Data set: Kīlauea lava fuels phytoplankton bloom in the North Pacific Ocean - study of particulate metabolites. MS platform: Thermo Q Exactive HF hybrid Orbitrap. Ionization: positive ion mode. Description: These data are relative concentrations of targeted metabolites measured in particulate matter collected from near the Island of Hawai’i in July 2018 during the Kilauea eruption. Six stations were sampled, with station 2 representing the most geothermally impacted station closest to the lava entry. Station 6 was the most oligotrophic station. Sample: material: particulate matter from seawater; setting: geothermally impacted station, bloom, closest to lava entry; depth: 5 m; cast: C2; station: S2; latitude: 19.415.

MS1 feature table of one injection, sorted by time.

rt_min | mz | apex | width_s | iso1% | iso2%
0.78 | 273.0945 | 2.1e5 | 2 | - | -
0.78 | 326.8307 | 2.8e5 | 8 | - | -
0.78 | 156.1019 | 1.7e5 | 4 | - | -
0.79 | 454.7138 | 3.1e5 | 7 | - | -
0.79 | 386.7865 | 2.7e5 | 6 | - | -
0.79 | 328.8279 | 2.2e5 | 7 | - | -
0.79 | 127.0755 | 2.0e5 | 72 | - | -
0.79 | 97.0653 | 2.0e5 | 75 | - | -
0.79 | 182.0674 | 1.7e5 | 3 | - | -
0.79 | 296.8120 | 1.4e5 | 4 | - | -
0.79 | 139.0521 | 9.0e5 | 4 | - | -
0.79 | 391.0325 | 2.9e5 | 3 | - | -
0.79 | 384.7894 | 2.7e5 | 6 | - | -
0.79 | 275.1027 | 1.8e5 | 2 | - | -
0.79 | 210.8558 | 1.8e5 | 5 | - | -
0.79 | 93.0578 | 1.8e5 | 2 | - | -
0.79 | 115.0757 | 1.7e5 | 18 | - | -
0.79 | 126.9898 | 1.3e5 | 194 | - | -
0.80 | 161.0631 | 4.4e5 | 4 | - | -
0.80 | 138.4746 | 3.7e5 | 4 | - | -
0.80 | 137.6372 | 3.6e5 | 4 | - | -
0.80 | 369.0508 | 3.3e5 | 3 | - | -
0.80 | 265.1315 | 2.4e5 | 2 | - | -
0.80 | 142.0861 | 2.2e5 | 4 | - | -
0.80 | 413.0146 | 2.2e5 | 2 | - | -
0.80 | 111.0808 | 1.9e5 | 24 | - | -
0.80 | 504.7014 | 1.4e5 | 2 | - | -
0.80 | 99.0809 | 1.3e5 | 12 | - | -
0.80 | 129.0911 | 2.3e5 | 15 | - | -
0.80 | 125.0599 | 1.6e5 | 53 | - | -
0.80 | 292.8635 | 1.3e5 | 4 | - | -
0.81 | 102.0918 | 6.4e5 | 38 | - | -
0.81 | 180.8945 | 4.5e5 | 10 | - | -
0.81 | 166.9163 | 3.4e5 | 9 | - | -
0.81 | 284.8498 | 2.1e5 | 6 | - | -
0.81 | 400.7672 | 1.4e5 | 3 | - | -
0.81 | 129.0524 | 8.4e5 | 3 | - | -
0.81 | 130.0500 | 7.9e5 | 2 | - | -
0.81 | 212.0741 | 7.0e5 | 63 | - | -
0.81 | 191.0540 | 3.6e5 | 5 | - | -
0.81 | 122.0603 | 3.1e5 | 7 | - | -
0.81 | 270.8693 | 3.1e5 | 8 | - | -
0.81 | 174.0138 | 2.7e5 | 1 | - | -
0.81 | 112.0873 | 1.5e5 | 1 | - | -
0.81 | 316.1005 | 1.4e5 | 1 | - | -
0.82 | 224.8762 | 6.8e5 | 9 | - | -
0.82 | 329.1344 | 2.3e5 | 2 | - | -
0.82 | 346.8885 | 2.0e5 | 5 | - | -
0.82 | 148.0968 | 1.8e5 | 3 | - | -
0.82 | 306.5915 | 1.4e5 | 2 | - | -
0.82 | 152.0456 | 1.4e5 | 2 | - | -
0.82 | 152.0649 | 1.2e5 | 2 | - | -
0.82 | 185.9420 | 1.2e5 | 3 | - | -
0.82 | 183.9652 | 1.0e5 | 5 | - | -
0.82 | 228.9241 | 5.9e5 | 10 | - | -
0.82 | 148.0427 | 4.2e5 | 5 | - | -
0.82 | 168.0880 | 4.2e5 | 2 | - | -
0.82 | 215.0163 | 1.8e5 | 4 | - | -
0.82 | 364.8106 | 1.6e5 | 5 | - | -
0.83 | 251.9401 | 7.2e5 | 10 | 14 | -
0.83 | 306.8519 | 2.5e5 | 6 | - | -
0.83 | 120.0238 | 2.3e5 | 3 | - | -
0.83 | 166.0533 | 2.1e5 | 5 | - | -
0.83 | 168.1019 | 1.5e5 | 3 | - | -
0.83 | 237.9196 | 1.2e5 | 4 | - | -
0.83 | 229.9582 | 3.9e5 | 10 | - | -
0.83 | 125.0963 | 2.3e5 | 38 | - | -
0.83 | 316.9777 | 1.7e5 | 6 | - | -
0.83 | 115.9578 | 1.3e5 | 248 | - | -
0.83 | 215.0889 | 1.3e5 | 3 | - | -
0.83 | 171.1380 | 1.1e5 | 28 | - | -
0.83 | 179.0680 | 9.6e4 | 8 | - | -
0.84 | 175.1190 | 1.8e5 | 3 | - | -
0.84 | 99.0558 | 4.1e5 | 21 | - | -
0.84 | 267.9176 | 2.3e5 | 5 | - | -
0.84 | 245.9357 | 2.2e5 | 8 | - | -
0.84 | 207.0687 | 1.7e5 | 3 | - | -
0.84 | 332.9552 | 1.2e5 | 3 | - | -
0.84 | 158.9811 | 1.1e5 | 3 | - | -
0.84 | 110.5221 | 8.0e4 | 2 | - | -
0.85 | 180.0730 | 6.9e5 | 10 | - | -
0.85 | 167.0928 | 3.2e5 | 2 | - | -
0.85 | 214.1550 | 1.5e5 | 2 | - | -
0.85 | 352.8448 | 1.5e5 | 5 | - | -
0.85 | 178.1227 | 9.2e4 | 3 | - | -
0.86 | 94.5464 | 5.3e5 | 6 | - | -
0.86 | 151.0745 | 2.0e5 | 2 | - | -
0.86 | 144.6052 | 1.8e5 | 3 | - | -
0.86 | 226.8910 | 1.7e5 | 6 | - | -
0.86 | 297.9329 | 1.2e5 | 5 | - | -
0.86 | 288.2031 | 9.3e4 | 2 | - | -
0.86 | 330.8630 | 9.0e4 | 2 | - | -
0.86 | 235.9068 | 6.9e4 | 2 | - | -
0.86 | 120.0238 | 3.2e5 | 2 | - | -
0.86 | 122.0603 | 3.1e5 | 6 | - | -
0.86 | 284.8699 | 2.5e5 | 6 | - | -
0.86 | 313.9106 | 1.6e5 | 5 | - | -
0.86 | 144.1383 | 1.4e5 | 3 | - | -
0.86 | 216.0956 | 1.1e5 | 6 | - | -
0.86 | 127.1119 | 9.8e4 | 23 | - | -
